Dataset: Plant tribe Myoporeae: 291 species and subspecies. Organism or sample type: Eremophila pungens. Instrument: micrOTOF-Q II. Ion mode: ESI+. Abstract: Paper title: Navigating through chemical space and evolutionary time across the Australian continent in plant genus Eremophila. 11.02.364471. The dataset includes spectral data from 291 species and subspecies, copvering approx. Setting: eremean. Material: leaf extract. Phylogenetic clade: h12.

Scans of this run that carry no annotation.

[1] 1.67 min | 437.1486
strong (>30%): 113.072
medium (5-30%): 95.059 163.040 114.078
weak (<5%): 164.043 115.071

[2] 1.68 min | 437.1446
strong (>30%): 113.071
medium (5-30%): 95.060 163.036 114.074
weak (<5%): 164.033 308.086

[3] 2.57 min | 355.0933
strong (>30%): 163.039
medium (5-30%): 145.027 164.043 177.055
weak (<5%): 135.044 117.033 89.038 139.041 121.021 177.117

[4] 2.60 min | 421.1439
strong (>30%): 113.072
medium (5-30%): 95.061 147.043 114.077

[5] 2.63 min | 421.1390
strong (>30%): 113.072
medium (5-30%): 95.060 147.045 114.067
weak (<5%): 99.035

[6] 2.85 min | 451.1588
strong (>30%): 113.071
medium (5-30%): 95.060 177.056
weak (<5%): 114.076 145.026

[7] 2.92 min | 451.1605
strong (>30%): 113.071
medium (5-30%): 177.053 95.062
weak (<5%): 114.076 321.097 178.062 339.089

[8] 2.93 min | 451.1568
strong (>30%): 113.072
medium (5-30%): 95.059 177.057 114.074 178.058
weak (<5%): 321.098 112.970 149.039 195.066

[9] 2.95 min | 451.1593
strong (>30%): 113.072
medium (5-30%): 177.053 95.059 114.076
weak (<5%): 451.154 68.048 321.111

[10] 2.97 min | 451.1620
strong (>30%): 113.072
medium (5-30%): 177.055 95.060 114.076
weak (<5%): 68.065 167.115 321.103 55.975

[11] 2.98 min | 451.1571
strong (>30%): 113.071
medium (5-30%): 177.055 95.060
weak (<5%): 114.072

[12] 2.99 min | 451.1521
strong (>30%): 113.071
medium (5-30%): 177.055 95.060
weak (<5%): 114.074

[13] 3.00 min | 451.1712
strong (>30%): 113.072
medium (5-30%): 177.056 95.061 114.073
weak (<5%): 451.167 178.056 68.047 321.117 139.992

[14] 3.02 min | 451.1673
strong (>30%): 113.070
medium (5-30%): 177.055 95.062
weak (<5%): 114.074

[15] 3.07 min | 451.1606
strong (>30%): 113.071
medium (5-30%): 177.056 95.060 114.077 451.159

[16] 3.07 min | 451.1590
strong (>30%): 113.071
medium (5-30%): 95.060 177.055 114.073

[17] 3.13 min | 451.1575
strong (>30%): 113.071
medium (5-30%): 177.054 95.061
weak (<5%): 114.075

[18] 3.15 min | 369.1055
strong (>30%): 177.056
medium (5-30%): 145.028 178.056 117.034 146.037
weak (<5%): 101.072 150.078 89.041 194.046

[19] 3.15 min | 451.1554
strong (>30%): 113.071
medium (5-30%): 177.054 95.060 114.074

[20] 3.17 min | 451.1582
strong (>30%): 113.071
medium (5-30%): 177.054 95.061
weak (<5%): 114.075 178.055

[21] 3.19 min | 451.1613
strong (>30%): 113.072
medium (5-30%): 177.055 95.060 114.075
weak (<5%): 451.164 178.058

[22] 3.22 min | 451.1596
strong (>30%): 113.071
medium (5-30%): 95.060 177.055 114.074

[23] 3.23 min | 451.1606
strong (>30%): 113.071
medium (5-30%): 177.055 95.060 114.072

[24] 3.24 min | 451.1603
strong (>30%): 113.071
medium (5-30%): 95.061 177.054 114.074

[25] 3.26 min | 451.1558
strong (>30%): 113.071
medium (5-30%): 177.055 95.061 114.074

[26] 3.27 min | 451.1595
strong (>30%): 113.072
medium (5-30%): 177.054 95.060 114.073

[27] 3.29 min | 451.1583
strong (>30%): 113.071
medium (5-30%): 177.055 95.061
weak (<5%): 114.075

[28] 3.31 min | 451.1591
strong (>30%): 113.071
medium (5-30%): 177.055 95.060 114.074

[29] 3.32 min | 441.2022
strong (>30%): 113.071
medium (5-30%): 95.060
weak (<5%): 168.108 114.075 274.004

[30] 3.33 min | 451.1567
strong (>30%): 113.071
medium (5-30%): 177.055 95.061 114.074

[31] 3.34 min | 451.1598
strong (>30%): 113.071
medium (5-30%): 177.056 95.061
weak (<5%): 114.076

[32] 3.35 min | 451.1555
strong (>30%): 113.071
medium (5-30%): 177.055 95.061
weak (<5%): 114.075

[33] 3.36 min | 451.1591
strong (>30%): 113.071
medium (5-30%): 177.055 95.061 114.074

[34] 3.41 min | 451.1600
strong (>30%): 113.071
medium (5-30%): 177.055 95.061 114.075

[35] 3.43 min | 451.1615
strong (>30%): 113.071
medium (5-30%): 177.055 95.060 114.075

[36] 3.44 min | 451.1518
strong (>30%): 113.071
medium (5-30%): 177.054 95.060 114.075

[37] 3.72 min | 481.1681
strong (>30%): 113.072
medium (5-30%): 95.059 207.065 114.073

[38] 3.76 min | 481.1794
strong (>30%): 113.072
medium (5-30%): 207.064 95.063 114.073
weak (<5%): 481.179 101.073 301.068 327.159

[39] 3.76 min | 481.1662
strong (>30%): 113.071
medium (5-30%): 207.064 95.059 114.073
weak (<5%): 208.075 153.119 273.048 113.147

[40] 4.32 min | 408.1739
strong (>30%): 151.077
medium (5-30%): 123.083 105.070 133.062 169.087 152.079 93.078 124.081 173.040 177.056 107.072 191.067
